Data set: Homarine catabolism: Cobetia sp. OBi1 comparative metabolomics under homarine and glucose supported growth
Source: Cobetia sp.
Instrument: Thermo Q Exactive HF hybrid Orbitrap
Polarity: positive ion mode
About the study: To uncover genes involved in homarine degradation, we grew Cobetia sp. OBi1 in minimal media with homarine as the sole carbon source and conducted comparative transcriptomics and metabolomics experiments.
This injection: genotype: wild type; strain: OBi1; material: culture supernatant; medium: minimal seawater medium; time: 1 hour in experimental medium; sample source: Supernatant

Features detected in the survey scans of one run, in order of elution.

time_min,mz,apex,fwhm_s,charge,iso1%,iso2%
19.24,97.051,2.3e4,23,-,-,-
19.24,140.144,1.9e4,23,-,-,-
19.24,84.081,1.9e4,47,-,-,-
19.24,128.107,1.9e4,105,-,-,-
19.24,113.060,1.9e4,10,-,-,-
19.24,103.051,1.7e4,16,-,-,-
19.24,188.128,1.6e4,91,-,-,-
19.27,115.087,1.4e5,10,-,-,-
19.27,74.061,1.3e5,14,-,-,-
19.28,118.087,1.5e5,25,-,-,-
19.28,70.041,2.3e4,33,-,-,-
19.28,151.097,1.7e4,17,-,-,-
19.30,75.101,1.1e5,41,-,-,-
19.30,346.983,2.0e4,189,-,-,-
19.30,126.055,1.7e4,16,-,-,-
19.30,273.254,1.7e4,18,-,-,-
19.32,74.061,1.3e5,9,-,-,-
19.32,86.061,1.1e5,88,-,-,-
19.32,199.042,2.0e4,63,-,-,-
19.32,284.868,1.6e4,26,-,-,-
19.35,100.088,1.3e5,23,-,-,-
19.36,144.102,1.8e4,8,-,-,-
19.38,216.095,3.0e4,37,-,-,-
19.38,316.045,1.7e4,43,-,-,-
19.38,359.923,1.6e4,35,-,-,-
19.39,277.099,1.8e4,31,-,-,-
19.42,95.050,1.2e5,21,-,-,-
19.44,196.108,2.5e4,74,-,-,-
19.46,101.072,1.2e5,111,-,-,-
19.47,308.948,1.6e4,29,-,-,-
19.49,128.071,1.8e4,21,-,-,-
19.49,415.212,1.8e4,90,-,-,-
19.49,373.946,1.7e4,23,-,-,-
19.52,74.061,1.3e5,21,-,-,-
19.53,75.056,1.2e5,151,-,-,-
19.57,262.092,2.2e4,122,-,-,-
19.58,124.042,1.2e5,61,-,-,-
19.60,187.127,1.7e4,39,-,-,-
19.63,73.040,8.9e4,54,-,-,-
19.65,86.061,9.5e4,8,-,-,-
19.66,115.087,1.4e5,35,-,-,-
19.66,120.973,1.3e5,206,-,-,-
19.66,213.160,2.0e4,68,-,-,-
19.66,140.071,1.9e4,10,-,-,-
19.68,100.088,1.3e5,16,-,-,-
19.68,60.067,3.4e4,5,-,-,-
19.68,233.968,1.9e4,31,-,-,-
19.68,199.054,1.8e4,39,-,-,-
19.69,130.933,1.7e4,25,-,-,-
19.69,339.028,1.7e4,34,-,-,-
19.69,312.041,1.6e4,36,-,-,-
19.69,166.071,1.6e4,74,-,-,-
19.72,240.957,1.6e4,104,-,-,-
19.74,284.868,1.6e4,8,-,-,-
19.77,403.938,1.7e4,30,-,-,-
19.79,95.050,1.1e5,21,-,-,-
19.80,175.119,2.6e4,27,-,-,-
19.80,153.077,1.6e4,29,-,-,-
19.83,298.163,1.6e4,38,-,-,-
19.93,60.067,4.0e4,25,-,-,-
19.93,284.928,1.8e4,114,-,-,-
19.93,277.924,1.8e4,37,-,-,-
19.99,144.043,1.7e4,75,-,-,-
19.99,223.945,1.7e4,132,-,-,-
20.01,84.064,1.2e5,18,-,-,-
20.01,227.212,1.7e4,63,-,-,-
20.01,284.971,1.7e4,34,-,-,-
20.04,74.061,1.4e5,17,-,-,-
20.05,437.926,2.4e4,10,-,-,-
20.05,335.907,1.6e4,31,-,-,-
20.07,142.087,2.1e4,75,-,-,-
20.13,180.109,1.7e4,35,-,-,-
20.19,178.123,1.6e4,44,-,-,-
20.21,60.067,4.2e4,8,-,-,-
20.21,86.097,3.8e4,10,-,-,-
20.21,70.041,2.7e4,27,-,-,-
20.21,144.081,2.0e4,24,-,-,-
20.21,134.072,1.9e4,7,-,-,-
20.21,135.067,1.8e4,22,-,-,-
20.21,250.892,1.7e4,22,-,-,-
20.23,95.050,1.4e5,16,-,-,-
20.23,75.101,1.2e5,67,-,-,-
20.23,96.056,8.9e4,15,-,-,-
20.23,85.052,5.2e4,9,-,-,-
20.23,120.056,4.6e4,14,-,-,-
20.23,137.057,4.0e4,7,-,-,-
20.23,107.061,3.1e4,12,-,-,-
20.23,159.023,2.8e4,10,-,-,-
20.23,317.079,2.8e4,17,-,-,-
20.23,252.046,2.7e4,24,-,-,-
20.23,113.046,2.7e4,12,-,-,-
20.23,126.078,2.6e4,23,-,-,-
20.23,134.097,2.1e4,7,-,-,-
20.23,164.137,1.9e4,21,-,-,-
20.23,156.139,1.8e4,29,-,-,-
20.23,101.080,1.7e4,16,-,-,-
20.24,75.056,1.2e5,36,-,-,-
20.24,69.046,7.0e4,35,-,-,-
20.24,61.042,1.9e4,43,-,-,-
20.24,93.041,1.7e4,45,-,-,-
20.26,97.052,2.5e4,14,-,-,-
20.26,106.066,2.1e4,19,-,-,-
20.27,84.081,2.1e4,32,-,-,-
20.27,126.103,1.6e4,49,-,-,-
20.29,316.045,2.3e4,103,-,-,-
20.29,140.144,1.8e4,47,-,-,-
20.29,277.099,1.7e4,52,-,-,-
20.30,148.112,1.9e4,55,-,-,-
20.30,181.997,1.8e4,10,-,-,-
20.30,353.936,1.6e4,19,-,-,-
20.32,120.973,1.4e5,24,-,-,-
20.32,60.067,3.7e4,14,-,-,-
20.32,128.071,1.8e4,46,-,-,-
20.32,294.124,1.7e4,63,-,-,-
20.32,327.918,1.7e4,12,-,-,-
20.34,352.260,1.6e4,7,-,-,-
20.35,95.050,1.3e5,8,-,-,-
20.35,150.092,1.8e4,25,-,-,-
20.35,98.995,1.7e4,205,-,-,-
20.35,148.087,1.6e4,140,-,-,-
20.38,100.088,1.5e5,40,-,-,-
20.38,311.945,1.8e4,110,-,-,-
20.38,127.051,1.7e4,47,-,-,-
20.38,335.979,1.6e4,35,-,-,-
20.44,101.072,1.3e5,27,-,-,-
20.44,370.983,1.9e4,215,-,-,-
20.44,61.068,1.7e4,181,-,-,-
20.46,378.875,2.1e4,38,-,-,-
20.46,276.887,1.6e4,8,-,-,-
20.48,95.050,1.2e5,4,-,-,-
20.48,129.103,1.9e4,114,-,-,-
20.51,86.061,1.1e5,99,-,-,-
20.51,292.971,1.6e4,23,-,-,-
20.54,289.941,1.6e4,8,-,-,-
20.55,95.050,1.4e5,9,1,8,-
20.55,187.127,1.9e4,20,-,-,-
20.55,415.918,1.6e4,31,-,-,-
20.60,142.948,1.6e4,43,-,-,-
20.62,339.028,1.7e4,9,-,-,-
20.65,95.069,1.7e4,11,-,-,-
20.69,95.050,1.3e5,24,-,-,-
20.74,95.044,1.6e4,34,-,-,-
20.77,233.968,2.1e4,75,-,-,-
20.77,273.127,1.8e4,47,-,-,-
20.79,75.056,1.2e5,10,-,-,-
20.79,437.926,1.9e4,103,-,-,-
20.80,60.067,3.3e4,8,-,-,-
20.95,124.087,1.4e5,24,1,8,-
20.95,136.950,8.2e4,162,-,-,-
20.96,99.092,1.7e4,43,-,-,-
20.98,252.916,1.7e4,42,-,-,-
20.99,182.032,1.7e4,18,-,-,-
21.01,118.087,1.3e5,33,-,-,-
21.02,60.067,3.0e4,11,-,-,-
21.06,84.081,2.6e4,14,-,-,-
21.06,115.051,1.8e4,43,-,-,-
21.06,142.087,1.7e4,28,-,-,-
21.06,167.068,1.6e4,7,-,-,-
21.07,112.062,1.5e5,8,-,-,-
21.07,120.056,3.8e4,20,-,-,-
21.07,85.052,3.4e4,14,-,-,-
21.07,159.023,2.4e4,21,-,-,-
21.07,86.097,2.3e4,12,-,-,-
21.07,231.983,1.9e4,15,-,-,-
21.07,187.127,1.9e4,37,-,-,-
21.07,113.046,1.8e4,29,-,-,-
21.07,160.023,1.7e4,52,-,-,-
21.07,126.055,1.7e4,20,-,-,-
21.09,107.061,2.4e4,22,-,-,-
21.09,353.936,2.0e4,41,-,-,-
21.09,275.941,1.7e4,9,-,-,-
21.10,124.076,1.9e4,57,-,-,-
21.12,60.067,3.6e4,6,-,-,-
21.12,70.041,2.0e4,20,-,-,-
21.15,222.966,2.4e4,23,-,-,-
21.15,240.999,1.6e4,53,-,-,-
21.17,75.056,1.2e5,30,-,-,-
21.20,166.071,1.7e4,32,-,-,-
21.21,268.993,1.8e4,17,-,-,-
21.21,273.127,1.7e4,9,-,-,-
21.21,179.064,1.6e4,22,-,-,-
21.23,101.072,1.4e5,37,-,-,-
21.23,196.108,2.3e4,31,-,-,-
21.23,180.003,1.7e4,18,-,-,-
21.27,302.869,1.9e4,68,-,-,-
21.27,127.051,1.9e4,39,-,-,-
21.29,164.930,1.6e4,28,-,-,-
21.32,138.055,9.4e4,16,-,-,-
21.32,419.916,1.7e4,82,-,-,-
21.35,75.101,1.0e5,19,-,-,-
21.37,101.072,1.4e5,4,-,-,-
21.37,60.067,4.2e4,14,-,-,-
21.37,130.098,1.7e4,24,-,-,-
21.40,140.107,1.6e4,26,-,-,-
21.45,473.265,1.7e4,26,-,-,-
21.45,256.264,1.6e4,55,-,-,-
21.46,95.050,1.5e5,20,-,-,-
21.46,144.102,1.8e4,13,-,-,-
21.48,148.087,1.7e4,36,-,-,-
21.48,151.097,1.7e4,25,-,-,-
21.49,101.072,1.5e5,12,-,-,-
21.49,86.061,1.1e5,16,-,-,-
21.49,141.091,1.6e4,25,-,-,-
21.52,75.056,1.3e5,19,-,-,-
21.57,130.933,2.1e4,58,-,-,-
21.57,134.072,2.1e4,22,-,-,-
21.57,111.081,1.8e4,23,-,-,-
21.62,259.964,1.6e4,29,-,-,-
21.65,378.875,1.6e4,10,-,-,-
21.68,180.940,1.6e4,8,-,-,-
21.70,181.015,1.7e4,19,-,-,-
21.73,300.924,1.9e4,53,-,-,-
21.79,317.079,1.8e4,8,-,-,-
21.81,151.087,1.6e4,13,-,-,-
21.82,323.050,1.7e4,11,-,-,-
21.82,231.983,1.7e4,45,-,-,-
21.87,170.118,1.9e4,191,-,-,-
